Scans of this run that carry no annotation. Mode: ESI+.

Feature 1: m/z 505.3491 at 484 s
505.3511 : 100; 105.0709 : 17; 355.2853 : 16;
381.0514 : 16; 485.5047 : 14; 487.1824 : 13;
93.0758 : 12; 188.1094 : 12; 267.1570 : 11;
455.1978 : 11; 183.1415 : 10; 470.3933 : 10;
485.3687 : 10; 267.1147 : 9; 327.2901 : 9;
457.2779 : 9; 193.1216 : 9; 485.2108 : 9

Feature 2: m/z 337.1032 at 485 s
337.1040 : 100; 301.2034 : 10; 123.0438 : 9;
335.1855 : 9; 335.2200 : 9; 163.1452 : 8;
293.1292 : 7; 255.1473 : 7; 333.9019 : 5;
156.0284 : 3; 126.0933 : 2

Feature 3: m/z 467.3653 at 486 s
465.3521 : 100; 115.1128 : 83; 137.0605 : 83;
167.0164 : 81; 167.0705 : 76; 161.1342 : 74;
299.1986 : 74; 465.2674 : 69; 440.7240 : 67;
211.1298 : 62; 267.1602 : 62; 283.1839 : 62;
449.3489 : 62; 451.3902 : 60; 400.2981 : 57;
200.1446 : 55; 109.0747 : 52; 163.1095 : 52

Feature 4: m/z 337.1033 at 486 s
337.1022 : 100; 335.2205 : 20; 125.0892 : 10;
269.0619 : 10; 319.3022 : 8; 293.2831 : 8;
202.1305 : 7; 250.1527 : 7; 335.1867 : 7;
249.1270 : 7; 267.0338 : 7; 265.2145 : 6;
332.9897 : 6; 165.0665 : 5; 143.1182 : 5;
333.2187 : 3; 107.1017 : 2; 282.0562 : 2

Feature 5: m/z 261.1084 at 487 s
261.1112 : 100; 227.1653 : 14; 125.0692 : 13;
184.0971 : 12; 133.0960 : 11; 202.0994 : 9;
179.1482 : 9

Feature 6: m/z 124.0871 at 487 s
124.0863 : 100; 109.7707 : 11

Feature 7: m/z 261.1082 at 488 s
261.1096 : 100; 189.1273 : 17; 243.8868 : 15;
196.8707 : 11; 245.2260 : 11; 227.1444 : 9

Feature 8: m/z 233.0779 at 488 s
233.0787 : 100; 186.0940 : 11; 137.9646 : 6

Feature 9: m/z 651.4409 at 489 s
651.4454 : 100; 337.1052 : 44; 649.4146 : 18;
249.1397 : 12; 211.0667 : 11; 424.1852 : 11;
193.1055 : 11; 398.3610 : 11; 337.0395 : 11;
395.2007 : 10; 275.1855 : 10; 281.1874 : 10;
357.2182 : 10; 649.4987 : 10; 109.1040 : 10;
209.1269 : 10; 539.3452 : 10; 648.5277 : 10

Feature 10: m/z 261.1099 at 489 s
261.1083 : 100; 209.0809 : 28; 107.0606 : 24;
199.1434 : 19; 185.1119 : 17; 233.8991 : 14;
228.7802 : 9; 209.8303 : 8; 181.9204 : 5

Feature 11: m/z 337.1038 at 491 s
337.1048 : 100; 190.0209 : 8; 239.1575 : 7;
335.2173 : 6; 303.1875 : 3

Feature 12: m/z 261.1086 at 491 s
261.1091 : 100; 207.1414 : 17; 226.1518 : 13;
127.0726 : 13; 199.1375 : 12; 209.1469 : 10;
259.2869 : 8

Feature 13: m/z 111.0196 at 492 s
110.0170 : 100; 111.0786 : 86; 110.0713 : 83;
111.0565 : 77; 110.9695 : 63

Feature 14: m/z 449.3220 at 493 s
449.3249 : 100; 447.2584 : 29; 413.3449 : 22;
177.1281 : 21; 447.3306 : 20; 208.9109 : 18;
401.3315 : 18; 285.2593 : 16; 447.7429 : 16;
415.2542 : 15; 217.0717 : 14; 303.2605 : 14;
285.2122 : 11; 387.2112 : 11; 403.2248 : 9;
442.4700 : 7; 397.8205 : 5; 320.6880 : 4

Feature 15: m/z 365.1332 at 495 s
365.1357 : 100; 115.1154 : 38; 347.1916 : 24;
217.0722 : 16; 149.0953 : 11; 143.9895 : 9;
187.9873 : 4

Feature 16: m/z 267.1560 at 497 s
267.1558 : 100; 158.1030 : 25; 185.1248 : 24;
189.1330 : 21; 249.1400 : 20; 265.1404 : 16;
265.2053 : 16; 191.1431 : 10

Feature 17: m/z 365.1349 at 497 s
365.1345 : 100; 363.3878 : 18; 197.1337 : 18;
158.9530 : 16; 349.3060 : 13; 154.9909 : 12;
363.2186 : 12

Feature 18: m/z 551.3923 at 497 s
551.3871 : 100; 298.3414 : 46; 549.3655 : 46;
311.2161 : 35; 276.1745 : 33; 277.1848 : 32;
297.3322 : 32; 419.2414 : 32; 536.9989 : 31;
163.0745 : 30; 211.1393 : 30; 487.0479 : 30;
548.3696 : 30; 225.1083 : 29; 491.3513 : 29;
544.9240 : 29; 117.0895 : 28; 530.9796 : 27

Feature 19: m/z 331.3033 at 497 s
149.0596 : 100; 197.1253 : 24; 313.2943 : 24;
267.1613 : 19; 285.1993 : 18; 249.2500 : 17;
329.1963 : 17; 273.2006 : 16; 315.1068 : 16

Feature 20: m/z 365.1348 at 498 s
365.1364 : 100; 254.8751 : 17; 115.0771 : 14;
239.1369 : 13; 93.0705 : 12; 150.0966 : 12;
117.0919 : 11; 351.1888 : 11; 363.1767 : 11;
347.3145 : 9; 245.1269 : 8; 358.1948 : 7;
363.2176 : 7

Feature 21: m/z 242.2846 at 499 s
242.2848 : 100; 225.1534 : 21

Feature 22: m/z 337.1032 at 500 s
337.1062 : 100; 151.1132 : 16; 308.3108 : 15;
335.2366 : 15; 175.1411 : 13; 163.0620 : 13;
319.2782 : 12; 143.1210 : 9; 164.9851 : 9;
173.1543 : 8; 335.1866 : 8; 217.1369 : 8;
314.1358 : 6; 289.1244 : 6; 97.9100 : 4

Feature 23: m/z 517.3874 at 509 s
517.3840 : 100; 261.1405 : 40; 261.1352 : 31;
277.1457 : 29; 258.9163 : 23; 471.4852 : 22;
515.3937 : 21; 262.1532 : 19; 137.0987 : 18;
166.0922 : 18; 331.0787 : 17; 473.4071 : 17;
175.1492 : 16; 95.0852 : 14; 280.1309 : 14;
475.6804 : 12; 482.2441 : 11; 235.0984 : 10

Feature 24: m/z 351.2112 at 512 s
351.2143 : 100; 313.3342 : 23; 115.9672 : 22;
333.1642 : 19; 100.0854 : 17; 289.1812 : 14;
349.2197 : 14; 349.1807 : 13; 337.2332 : 11;
333.7351 : 10; 253.0114 : 9; 312.7211 : 9;
194.1917 : 5; 253.9182 : 5

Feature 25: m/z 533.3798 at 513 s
533.3839 : 100; 531.3586 : 19; 175.1354 : 15;
136.1183 : 13; 151.1202 : 12; 429.3773 : 12;
521.0086 : 11; 161.1195 : 10; 354.7347 : 10;
517.3784 : 10; 193.1111 : 9; 284.2950 : 9;
261.1055 : 8; 530.3414 : 8; 279.2373 : 8;
295.1861 : 7; 303.1497 : 7; 309.1593 : 7

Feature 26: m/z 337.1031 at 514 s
337.1039 : 100; 319.2940 : 15; 335.1782 : 12;
97.0368 : 11; 335.2212 : 10; 296.1655 : 10;
101.0721 : 9; 275.1921 : 8; 191.1759 : 8;
240.2678 : 7; 335.2906 : 6

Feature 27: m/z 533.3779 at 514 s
533.3790 : 100; 332.2308 : 10; 495.4293 : 9;
97.1015 : 9; 274.1491 : 9; 513.3998 : 9;
495.3951 : 8; 531.3691 : 8; 517.3784 : 8;
447.2840 : 7; 456.3171 : 7; 325.1971 : 7;
496.3917 : 7; 235.1281 : 7; 253.1446 : 7;
326.2685 : 7; 362.1547 : 7; 497.4171 : 7

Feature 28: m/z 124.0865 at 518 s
124.0862 : 100; 124.0380 : 22; 123.0858 : 7;
124.1467 : 7; 123.9670 : 6

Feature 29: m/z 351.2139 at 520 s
351.2118 : 100; 151.1126 : 19; 159.1058 : 19;
239.0896 : 16; 349.1903 : 15; 293.1703 : 11;
307.3522 : 11; 348.3083 : 11; 153.1267 : 6

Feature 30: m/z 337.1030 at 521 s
337.1038 : 100; 335.1784 : 22; 150.1348 : 7;
227.1558 : 7; 291.1582 : 5; 335.2181 : 5;
318.8888 : 5; 319.1840 : 4

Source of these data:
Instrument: maXis
Method: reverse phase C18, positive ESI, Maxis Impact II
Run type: blank
Study: Lululemon clothes study
